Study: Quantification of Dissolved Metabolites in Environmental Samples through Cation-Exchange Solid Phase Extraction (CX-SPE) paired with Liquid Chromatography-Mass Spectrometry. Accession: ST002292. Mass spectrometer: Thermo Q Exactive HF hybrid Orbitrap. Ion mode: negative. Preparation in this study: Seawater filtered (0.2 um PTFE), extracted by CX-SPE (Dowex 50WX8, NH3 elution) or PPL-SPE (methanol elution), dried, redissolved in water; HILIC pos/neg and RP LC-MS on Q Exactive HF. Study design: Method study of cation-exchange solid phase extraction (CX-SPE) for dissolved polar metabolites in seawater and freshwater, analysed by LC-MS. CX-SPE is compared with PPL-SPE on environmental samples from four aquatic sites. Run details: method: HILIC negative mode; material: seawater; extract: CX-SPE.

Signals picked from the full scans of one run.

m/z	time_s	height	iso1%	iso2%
164.046	1254	2.7e5	-	-
146.035	1254	2.6e5	-	-
166.062	1254	2.5e5	-	-
113.035	1254	2.4e5	-	-
69.008	1254	2.3e5	-	-
140.046	1254	2.2e5	-	-
96.008	1254	2.2e5	-	-
114.019	1254	2.1e5	-	-
135.056	1254	2.0e5	-	-
139.051	1254	2.0e5	-	-
67.029	1254	2.0e5	-	-
134.072	1254	2.0e5	-	-
127.051	1254	1.9e5	-	-
96.056	1254	1.9e5	-	-
191.057	1254	1.9e5	-	-
84.019	1254	1.9e5	-	-
150.030	1254	1.9e5	-	-
85.040	1254	1.8e5	-	-
94.004	1254	1.7e5	-	-
179.057	1254	1.7e5	-	-
205.073	1254	1.6e5	-	-
98.035	1254	1.5e5	-	-
79.029	1254	1.4e5	-	-
164.082	1254	1.4e5	-	-
104.024	1254	1.3e5	-	-
176.046	1254	1.3e5	-	-
225.090	1254	1.3e5	-	-
154.062	1254	1.2e5	-	-
137.046	1254	1.2e5	-	-
84.008	1254	1.2e5	-	-
160.062	1254	1.1e5	-	-
161.083	1254	1.1e5	-	-
162.078	1254	1.1e5	-	-
126.030	1254	1.1e5	-	-
200.094	1254	1.0e5	-	-
158.035	1254	1.0e5	-	-
141.030	1254	9.8e4	-	-
128.035	1254	9.1e4	-	-
176.083	1254	9.0e4	-	-
156.041	1254	8.9e4	-	-
188.094	1254	8.5e4	-	-
153.030	1254	8.4e4	-	-
168.077	1254	7.9e4	-	-
199.074	1254	7.6e4	-	-
168.041	1254	7.6e4	-	-
185.047	1254	7.3e4	-	-
155.046	1254	7.3e4	-	-
170.047	1254	7.0e4	-	-
189.042	1254	6.8e4	-	-
136.015	1254	6.6e4	-	-
123.030	1254	6.6e4	-	-
96.019	1254	6.4e4	-	-
112.003	1254	6.3e4	-	-
227.338	1254	5.6e4	-	-
127.014	1254	5.5e4	-	-
154.025	1254	5.4e4	-	-
164.057	1254	5.2e4	-	-
207.053	1254	5.1e4	-	-
286.891	1254	5.1e4	-	-
139.014	1254	5.0e4	-	-
126.055	1254	5.0e4	-	-
209.068	1254	4.9e4	-	-
192.052	1254	4.5e4	-	-
167.046	1254	4.3e4	-	-
204.078	1254	3.8e4	-	-
100.003	1255	8.7e4	-	-
217.073	1255	7.8e4	-	-
257.116	1255	6.4e4	-	-
282.112	1255	4.9e4	-	-
120.032	1255	4.1e4	-	-
201.078	1256	2.0e5	-	-
188.058	1256	1.7e5	-	-
193.073	1256	1.7e5	-	-
228.089	1256	1.6e5	-	-
203.094	1256	1.3e5	-	-
191.094	1256	1.3e5	-	-
119.061	1256	1.3e5	-	-
135.067	1256	1.1e5	-	-
115.029	1256	1.1e5	-	-
135.019	1256	1.0e5	-	-
244.906	1256	1.0e5	-	-
177.042	1256	9.4e4	-	-
211.074	1256	8.9e4	-	-
93.045	1256	6.7e4	-	-
178.073	1256	6.6e4	-	-
125.899	1256	6.5e4	-	-
182.057	1256	6.3e4	-	-
240.089	1256	6.0e4	-	-
180.041	1256	5.7e4	-	-
267.101	1256	5.5e4	-	-
139.062	1256	5.4e4	-	-
206.068	1256	5.1e4	-	-
218.105	1256	5.1e4	-	-
186.067	1256	5.0e4	-	-
124.014	1256	4.8e4	-	-
192.089	1256	4.6e4	-	-
174.031	1256	3.8e4	-	-
96.976	1257	3.3e5	-	-
187.062	1257	3.2e5	-	-
137.035	1257	3.2e5	-	-
